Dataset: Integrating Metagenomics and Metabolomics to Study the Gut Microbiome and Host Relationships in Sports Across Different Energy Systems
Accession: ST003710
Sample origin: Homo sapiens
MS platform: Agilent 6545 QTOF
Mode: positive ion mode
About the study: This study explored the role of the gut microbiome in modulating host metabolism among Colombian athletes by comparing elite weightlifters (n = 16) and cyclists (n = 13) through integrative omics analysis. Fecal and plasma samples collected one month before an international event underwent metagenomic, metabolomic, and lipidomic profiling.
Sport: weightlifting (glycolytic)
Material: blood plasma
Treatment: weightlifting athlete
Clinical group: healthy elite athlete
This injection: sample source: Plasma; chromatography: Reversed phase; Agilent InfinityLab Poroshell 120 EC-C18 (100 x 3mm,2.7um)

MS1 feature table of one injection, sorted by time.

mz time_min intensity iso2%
194.974 3.82 1.2e3 -
179.987 3.82 1.2e3 -
81.938 3.83 4.0e3 -
106.943 3.90 2.5e3 -
173.107 3.90 1.8e3 -
432.281 3.92 3.5e3 -
415.253 3.92 2.0e3 -
119.060 3.93 5.1e3 -
77.039 3.93 1.7e3 -
211.145 3.93 1.2e3 -
75.974 3.95 1.4e3 -
101.940 4.00 1.2e3 -
319.165 4.08 4.9e3 -
476.306 4.13 5.1e3 -
135.044 4.13 4.7e3 -
119.089 4.18 1.6e3 -
699.407 4.20 4.0e3 -
202.108 4.21 1.3e3 -
350.209 4.21 1.2e3 -
222.032 4.26 5.5e3 -
224.029 4.26 1.8e3 -
144.066 4.30 1.9e3 -
520.334 4.33 6.2e3 -
222.113 4.34 1.4e3 -
99.958 4.39 1.4e3 -
102.947 4.39 1.3e3 -
103.054 4.46 1.2e3 -
120.081 4.48 1.9e3 -
959.965 4.49 1.3e3 -
79.006 4.49 1.3e3 -
67.998 4.49 1.2e3 -
109.101 4.51 6.7e3 -
564.359 4.51 4.7e3 -
118.097 4.51 1.2e3 -
460.275 4.56 2.5e3 -
98.984 4.56 1.4e3 -
130.065 4.63 7.7e3 -
118.065 4.63 1.8e3 -
160.075 4.63 1.3e3 -
122.054 4.64 1.5e3 -
608.386 4.66 3.2e3 -
566.429 4.68 7.4e3 -
120.081 4.69 1.3e3 -
76.943 4.69 1.2e3 -
60.995 4.71 1.2e3 -
304.212 4.72 4.0e3 -
239.091 4.72 2.5e3 -
193.086 4.72 1.5e3 -
179.070 4.72 1.5e3 -
504.302 4.76 2.2e3 -
149.045 4.81 2.7e3 -
652.411 4.81 2.0e3 -
151.024 4.82 1.5e3 -
302.196 4.84 1.7e3 -
400.219 4.87 1.4e3 -
88.952 4.89 1.3e3 -
105.070 4.89 1.2e3 -
548.328 4.96 3.0e3 -
165.055 4.99 1.4e3 -
679.512 5.02 3.2e3 -
114.091 5.02 1.3e3 -
67.998 5.05 1.3e3 -
592.355 5.10 3.9e3 -
106.992 5.12 3.2e3 -
444.245 5.14 2.1e3 -
93.984 5.17 2.2e3 -
73.938 5.19 1.6e3 -
346.009 5.22 1.8e3 -
87.924 5.22 1.3e3 -
636.381 5.25 4.7e3 -
396.802 5.25 2.7e3 -
792.597 5.25 2.4e3 -
100.956 5.25 1.4e3 -
103.054 5.27 1.8e3 -
99.959 5.27 1.2e3 -
60.987 5.30 6.2e3 -
488.270 5.34 4.3e3 -
102.013 5.35 1.2e3 -
601.267 5.38 4.1e3 -
680.406 5.38 2.5e3 -
118.942 5.42 1.2e3 -
79.006 5.42 1.2e3 -
194.118 5.43 4.5e3 -
453.344 5.45 2.9e3 -
156.975 5.45 1.2e3 -
227.128 5.47 3.1e3 -
532.297 5.52 4.8e3 -
279.143 5.52 1.6e3 -
299.139 5.53 5.2e3 -
300.147 5.53 4.0e3 -
285.124 5.53 3.7e3 -
286.131 5.53 2.9e3 -
293.141 5.53 2.8e3 -
568.244 5.53 2.6e3 -
584.261 5.53 2.5e3 -
227.119 5.53 1.7e3 -
99.959 5.58 1.4e3 -
510.386 5.60 1.2e3 -
89.940 5.62 2.3e3 -
576.323 5.68 6.0e3 -
